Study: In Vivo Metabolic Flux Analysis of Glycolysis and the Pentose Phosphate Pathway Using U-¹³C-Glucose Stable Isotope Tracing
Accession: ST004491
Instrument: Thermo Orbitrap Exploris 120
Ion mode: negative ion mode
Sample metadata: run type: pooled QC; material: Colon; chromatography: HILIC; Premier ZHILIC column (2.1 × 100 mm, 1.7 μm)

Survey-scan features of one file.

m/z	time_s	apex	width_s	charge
152.9958	325	2.5e5	2	-
194.9004	325	2.5e5	3	-
390.0360	325	2.5e5	4	-
253.0499	325	2.4e5	3	-
580.0459	325	2.1e5	3	-
386.9811	325	1.9e5	2	-
252.9210	325	1.9e5	2	-
408.0466	325	1.3e5	6	-
426.0223	325	1.3e5	10	-
211.0012	325	1.0e6	3	-
96.9601	325	6.7e5	4	-
816.0425	325	6.2e5	3	-
179.8844	325	5.0e5	4	-
972.0818	325	2.5e5	2	-
176.8898	325	2.4e5	5	-
216.9844	325	2.2e5	3	-
312.8880	325	2.1e5	4	-
441.0689	325	2.1e5	2	-
112.9856	325	1.7e5	22	-
374.0860	325	1.6e5	2	-
364.9496	326	1.2e6	3	-
402.9955	326	1.1e6	1	-
216.9444	326	9.6e5	2	-
202.9689	326	6.0e5	3	-
400.9723	326	5.8e5	4	-
822.0512	326	4.1e5	2	-
494.0467	326	3.7e5	2	-
563.0679	326	3.0e5	2	-
304.1148	326	2.9e5	5	-
858.0756	326	2.8e5	2	-
301.0330	326	2.5e5	2	-
838.0253	326	2.1e5	3	-
519.0534	326	1.4e6	3	1
644.0289	326	1.2e6	3	1
399.0096	326	8.3e5	3	-
302.5335	326	7.2e5	3	-
684.0517	326	6.4e5	2	-
382.9602	326	4.3e5	2	-
577.0598	326	4.3e5	2	-
151.5204	326	4.2e5	3	-
265.1479	326	3.8e5	6	-
210.0077	326	3.6e5	2	-
111.0200	326	2.9e5	4	-
201.0254	326	2.4e5	22	-
541.0346	326	2.3e5	4	-
94.9807	326	1.4e5	14	-
976.1030	327	6.8e5	3	-
992.0750	327	3.2e5	2	-
234.9756	327	1.7e5	19	-
217.0162	327	1.6e5	5	-
151.5165	327	1.5e5	3	-
78.9605	327	1.4e5	4	-
435.1457	327	1.3e5	2	-
314.0187	327	1.4e6	2	-
269.9159	327	1.3e6	4	-
398.9554	327	1.3e6	2	-
192.8998	327	1.1e6	3	-
248.9570	327	8.6e5	2	-
165.0404	327	7.8e5	5	-
242.0339	327	5.9e5	3	-
266.9214	327	5.8e5	3	-
197.9027	327	3.5e5	3	-
106.9808	327	2.7e5	1	-
270.9133	327	2.6e5	5	-
79.9574	327	2.5e5	2	-
544.0381	327	2.3e5	1	-
298.1294	327	2.1e5	7	-
164.9050	327	2.0e5	4	-
181.9001	327	1.9e5	3	-
445.0077	327	1.6e5	3	-
328.8828	327	1.5e5	2	-
77.2323	327	1.3e5	2	-
446.9648	328	1.4e6	3	1
179.8920	328	1.1e6	3	-
131.0349	328	7.5e5	3	-
228.9573	328	6.6e5	3	-
717.0682	328	6.0e5	2	1
361.0177	328	4.6e5	3	-
220.8948	328	4.1e5	3	-
539.0194	328	3.7e5	2	-
788.0892	328	3.4e5	5	-
250.9054	328	2.8e5	3	-
103.0036	328	2.6e5	4	-
733.0425	328	2.4e5	2	-
246.9679	328	2.1e5	4	-
80.9652	328	1.4e5	5	-
369.0215	328	1.0e6	3	1
136.0073	328	9.3e5	2	-
648.0957	328	7.9e5	2	-
384.9955	328	4.2e5	3	-
174.9468	328	3.9e5	3	-
87.0451	328	3.3e5	2	-
472.0638	328	3.3e5	2	-
154.0179	328	3.1e5	1	-
217.9798	328	2.7e5	2	-
216.8536	328	1.8e5	6	-
400.9576	328	1.7e5	2	-
804.0636	328	1.6e5	2	-
223.0283	328	1.6e5	15	-
282.0383	328	1.6e5	4	-
